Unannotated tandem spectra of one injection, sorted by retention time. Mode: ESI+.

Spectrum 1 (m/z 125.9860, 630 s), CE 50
72.047 169, 76.889 179, 84.960 311, 86.959 188, 108.044 999

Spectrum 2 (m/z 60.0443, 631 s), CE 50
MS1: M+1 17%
42.034 21, 43.018 350, 60.044 999

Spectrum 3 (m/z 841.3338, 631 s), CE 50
110.071 999, 165.061 408, 191.209 417, 472.862 419

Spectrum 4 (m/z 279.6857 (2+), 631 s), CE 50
62.735 912, 94.278 840, 112.630 841, 127.198 838, 279.688 999

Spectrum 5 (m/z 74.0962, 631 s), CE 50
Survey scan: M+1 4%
46.065 108, 74.096 999

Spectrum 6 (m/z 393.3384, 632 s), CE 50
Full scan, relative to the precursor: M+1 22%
101.530 527, 129.321 533, 169.655 477, 195.493 555, 197.166 535,
307.468 546, 315.624 510, 322.254 999

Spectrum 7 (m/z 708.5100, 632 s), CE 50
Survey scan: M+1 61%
258.145 415, 267.895 397, 327.079 593, 383.142 624, 495.267 999,
551.328 950

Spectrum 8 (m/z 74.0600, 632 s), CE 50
46.065 999, 74.060 57

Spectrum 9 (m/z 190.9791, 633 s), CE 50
50.895 948, 64.650 839, 68.548 931, 144.361 999, 150.824 967,
171.785 901

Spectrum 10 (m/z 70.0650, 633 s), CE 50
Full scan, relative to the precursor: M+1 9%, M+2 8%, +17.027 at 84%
46.753 196, 70.065 999

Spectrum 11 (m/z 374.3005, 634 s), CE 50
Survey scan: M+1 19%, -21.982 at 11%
57.446 769, 62.555 904, 70.522 756, 71.864 819, 83.446 806,
120.512 775, 134.247 842, 144.627 854, 231.185 999

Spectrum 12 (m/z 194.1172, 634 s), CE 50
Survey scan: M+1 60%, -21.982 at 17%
58.065 224, 107.049 201, 135.044 999, 194.117 649

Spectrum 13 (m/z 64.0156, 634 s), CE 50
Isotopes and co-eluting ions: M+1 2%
47.608 999

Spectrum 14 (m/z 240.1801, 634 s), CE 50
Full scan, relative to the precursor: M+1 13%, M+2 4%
63.106 937, 89.666 999, 121.090 852, 158.896 847

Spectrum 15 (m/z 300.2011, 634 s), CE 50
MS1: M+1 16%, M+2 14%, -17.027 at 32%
53.757 831, 65.887 955, 68.368 844, 99.287 882, 112.916 999

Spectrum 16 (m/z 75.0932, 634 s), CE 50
40.552 230, 46.065 758, 47.068 999, 53.789 240, 72.239 317

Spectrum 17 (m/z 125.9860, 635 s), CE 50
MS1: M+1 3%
43.600 182, 44.631 200, 44.668 201, 45.045 180, 69.172 166,
75.377 198, 94.739 172, 108.044 999

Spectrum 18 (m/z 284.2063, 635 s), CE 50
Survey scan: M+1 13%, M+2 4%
63.063 999, 72.214 905, 73.724 878, 241.413 994

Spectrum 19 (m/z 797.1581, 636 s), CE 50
86.096 779, 110.071 999, 314.652 779

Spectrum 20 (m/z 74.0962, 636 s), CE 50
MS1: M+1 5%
46.065 109, 74.096 999

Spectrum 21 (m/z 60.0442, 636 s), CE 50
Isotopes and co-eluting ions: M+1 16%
41.731 11, 42.034 20, 43.018 377, 43.162 11, 60.044 999

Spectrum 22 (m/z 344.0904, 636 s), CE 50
111.951 353, 143.997 341, 249.974 370, 344.092 999

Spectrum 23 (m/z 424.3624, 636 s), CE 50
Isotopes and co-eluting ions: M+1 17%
50.002 904, 55.195 999, 69.946 800, 198.875 919, 243.630 985

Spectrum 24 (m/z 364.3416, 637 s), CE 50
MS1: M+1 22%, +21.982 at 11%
77.171 792, 82.685 816, 83.185 863, 84.360 857, 109.457 800,
117.398 999, 192.716 769, 211.097 799, 228.435 962

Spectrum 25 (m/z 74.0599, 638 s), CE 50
46.065 999

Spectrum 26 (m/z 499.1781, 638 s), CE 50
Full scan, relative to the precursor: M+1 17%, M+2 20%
58.219 989, 64.997 983, 95.037 952, 179.267 913, 352.128 999

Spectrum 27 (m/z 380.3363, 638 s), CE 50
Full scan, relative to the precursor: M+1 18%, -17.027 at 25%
69.104 819, 80.816 797, 85.606 999, 115.448 934, 127.990 932,
198.597 910, 202.879 920

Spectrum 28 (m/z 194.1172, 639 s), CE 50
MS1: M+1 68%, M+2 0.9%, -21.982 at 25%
58.065 359, 107.050 241, 135.044 999, 194.117 682

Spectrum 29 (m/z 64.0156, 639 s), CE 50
58.513 999, 58.578 983

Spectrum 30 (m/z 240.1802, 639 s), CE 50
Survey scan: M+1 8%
83.516 999

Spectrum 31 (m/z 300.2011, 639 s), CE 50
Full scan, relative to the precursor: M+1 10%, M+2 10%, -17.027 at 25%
58.053 540, 89.060 999, 94.829 799, 139.187 569, 152.250 561,
158.968 570, 207.482 633

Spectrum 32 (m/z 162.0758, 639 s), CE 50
65.926 999

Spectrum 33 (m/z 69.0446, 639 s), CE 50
40.559 131, 42.307 115, 45.477 108, 47.402 113, 58.920 104,
69.045 999

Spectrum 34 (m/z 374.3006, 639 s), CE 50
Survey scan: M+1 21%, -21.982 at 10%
90.836 999, 215.804 808, 300.377 724, 328.104 748, 334.060 784

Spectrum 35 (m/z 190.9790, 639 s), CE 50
49.550 854, 53.181 999, 61.957 872, 65.603 890

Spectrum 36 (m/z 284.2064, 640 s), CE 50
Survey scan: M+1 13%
63.023 824, 80.149 862, 89.627 999, 221.608 802, 228.070 976,
229.330 992

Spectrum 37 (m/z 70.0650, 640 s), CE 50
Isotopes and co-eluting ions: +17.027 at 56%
48.502 169, 70.065 999

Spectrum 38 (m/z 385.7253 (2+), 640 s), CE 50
84.155 964, 97.707 999, 143.082 969, 153.621 793, 177.712 873,
227.853 824

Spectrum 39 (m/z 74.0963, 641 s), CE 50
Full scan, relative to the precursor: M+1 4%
46.065 111, 74.096 999

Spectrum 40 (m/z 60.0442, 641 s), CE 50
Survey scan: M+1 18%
40.268 10, 42.034 28, 43.018 370, 46.927 10, 60.044 999

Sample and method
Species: Homo sapiens (uninfected)
Instrument: Thermo Orbitrap Exploris 240
Health: uninfected
Material: red blood cells
Dose: 41 µM
Time: 8 h
This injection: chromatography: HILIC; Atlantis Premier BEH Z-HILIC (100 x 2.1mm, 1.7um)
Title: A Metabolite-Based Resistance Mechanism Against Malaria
